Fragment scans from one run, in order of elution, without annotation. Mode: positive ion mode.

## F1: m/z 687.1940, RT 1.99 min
185.042,22
247.058,16
301.072,47
338.397,4
402.008,4
409.111,100
473.338,4
501.702,5

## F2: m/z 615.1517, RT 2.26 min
248.953,4
288.026,5
326.986,5
409.108,10
430.918,5
555.131,5
591.661,5
597.143,17
615.151,100

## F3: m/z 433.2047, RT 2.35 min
156.043,2
190.130,2
226.766,2
256.871,2
271.061,2
283.060,24
309.075,2
313.071,20
337.071,11
361.068,2
367.082,9
379.078,3
397.092,3
433.205,100

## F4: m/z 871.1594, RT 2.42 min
238.796,5
269.034,5
329.974,6
367.012,9
385.024,79
397.018,5
403.035,100
409.022,28
415.033,24
420.096,6
427.034,24
469.046,6
699.791,6
705.118,7
723.119,8
825.150,19

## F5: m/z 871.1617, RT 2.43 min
134.999,6
367.015,9
385.023,65
397.024,7
403.034,100
409.024,22
415.035,24
421.040,6
427.035,17
723.126,8
825.157,7

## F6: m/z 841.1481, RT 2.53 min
80.991,4
117.020,4
143.107,5
255.020,5
351.019,6
357.031,5
369.028,94
381.029,17
387.039,100
393.030,34
399.040,23
405.051,7
411.038,23
415.930,4
423.040,6
471.062,6
489.071,6
499.038,5
512.146,5
651.170,5
657.084,9
675.095,6
693.112,14
729.561,5
795.141,30

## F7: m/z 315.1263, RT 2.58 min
107.049,100
108.052,77
133.065,74
134.068,100
148.084,9
175.075,16
176.079,49
193.086,9
194.089,33

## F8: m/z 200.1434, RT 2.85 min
88.969,2
128.951,9
135.945,4
146.961,2
153.956,1
156.138,38
157.088,1
158.961,5
171.104,2
183.149,18
200.143,100

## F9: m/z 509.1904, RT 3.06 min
98.976,9
143.001,3
158.997,7
201.007,3
219.017,15
237.028,12
331.143,31
349.153,56
463.185,100

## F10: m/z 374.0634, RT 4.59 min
98.984,100
174.992,24
176.989,14
251.001,5
252.998,16
329.006,5

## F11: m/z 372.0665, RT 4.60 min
98.984,100
153.088,3
174.992,36
218.903,3
251.000,18
327.009,4

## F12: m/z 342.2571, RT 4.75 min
136.062,100
137.066,63
138.069,7
342.256,16

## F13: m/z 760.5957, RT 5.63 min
86.096,10
125.000,4
184.073,100
236.149,14
480.368,4
760.606,10

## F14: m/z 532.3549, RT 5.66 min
213.076,9
263.047,22
319.109,39
375.172,100
431.235,44
487.298,28
532.355,24

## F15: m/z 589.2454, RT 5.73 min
195.937,3
291.851,3
341.379,3
421.511,3
465.764,3
473.227,3
485.232,12
529.225,17
589.244,100

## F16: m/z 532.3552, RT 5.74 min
213.076,18
263.047,15
269.139,6
319.109,34
375.172,100
431.235,43
487.298,28
532.356,24

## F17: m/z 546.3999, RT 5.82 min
95.085,5
139.075,23
165.830,6
167.070,25
180.806,5
185.081,100
209.082,5
227.091,6
245.101,7
510.498,6

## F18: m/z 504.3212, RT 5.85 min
263.047,20
319.109,42
375.172,100
431.235,43
487.298,23

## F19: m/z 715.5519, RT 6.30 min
81.070,3
94.065,4
107.086,4
121.101,4
245.226,4
262.253,100
263.256,75
263.283,4
272.260,6
273.262,4
280.263,6
281.265,3
517.480,28
519.494,5
535.492,13
619.541,3

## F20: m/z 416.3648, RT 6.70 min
150.068,23
151.075,100
152.083,9
164.083,5
177.091,4
191.107,28
416.365,87

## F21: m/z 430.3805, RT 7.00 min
136.088,5
164.083,45
165.091,100
166.095,4
205.123,14
430.380,81

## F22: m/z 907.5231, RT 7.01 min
495.167,13
496.171,19
541.211,13
569.204,100
597.196,25
628.216,26
629.221,59

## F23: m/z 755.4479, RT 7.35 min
81.870,4
93.070,4
111.044,6
118.048,5
137.060,51
147.116,5
159.865,4
191.016,4
203.179,7
212.762,4
249.185,6
277.179,46
349.199,8
455.352,5
483.936,5
611.431,36
643.455,100
755.444,21

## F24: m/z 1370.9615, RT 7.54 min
383.141,14
439.203,50
495.196,4
495.266,100
551.329,53
607.390,46
663.453,44

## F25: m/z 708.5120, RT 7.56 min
327.077,12
328.082,13
329.084,4
383.142,20
384.145,27
385.146,19
439.203,16
440.206,53
441.211,39
495.264,20
496.269,89
497.273,100
552.331,44
553.335,76
608.394,27
609.399,85
664.458,5
665.461,77

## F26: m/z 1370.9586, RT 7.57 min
327.076,3
383.140,17
439.204,47
495.266,100
551.329,52
607.392,49
663.454,79
708.511,3

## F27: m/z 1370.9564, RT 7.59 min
91.914,5
347.300,5
383.141,18
439.202,52
495.266,100
551.327,54
607.393,59
663.455,65
885.471,6

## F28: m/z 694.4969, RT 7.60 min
327.079,14
383.141,37
439.203,64
495.266,100
551.329,43
607.392,50
663.453,29

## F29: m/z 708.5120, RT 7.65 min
125.155,4
141.117,4
236.150,6
301.721,5
327.080,15
340.908,5
361.726,5
378.268,4
383.142,34
439.202,54
495.266,100
551.329,71
552.529,5
596.470,5
607.392,74
663.454,45
704.808,5

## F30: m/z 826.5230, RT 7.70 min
86.097,14
125.000,8
184.073,100
643.453,14
767.447,4

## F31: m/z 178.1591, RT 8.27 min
75.083,1
88.022,5
90.948,1
113.964,1
119.049,4
121.089,1
131.974,10
134.890,1
149.120,1
149.985,5
150.008,1
159.969,1
172.943,1
178.159,100

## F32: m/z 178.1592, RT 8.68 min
88.022,8
91.054,7
108.080,1
113.963,2
115.980,1
119.049,25
131.974,5
131.997,2
135.105,1
139.978,1
149.120,1
149.985,2
154.943,1
160.074,1
170.807,1
178.159,100

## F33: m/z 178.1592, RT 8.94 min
88.022,7
91.054,4
113.964,1
119.049,12
121.088,1
131.047,1
131.974,6
149.985,1
162.892,1
178.159,100

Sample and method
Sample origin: Cucumis melo
Acquired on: Q Exactive
Treatment: Pseudomonas 3610
Material: leaf 1
Data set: bacterized plants
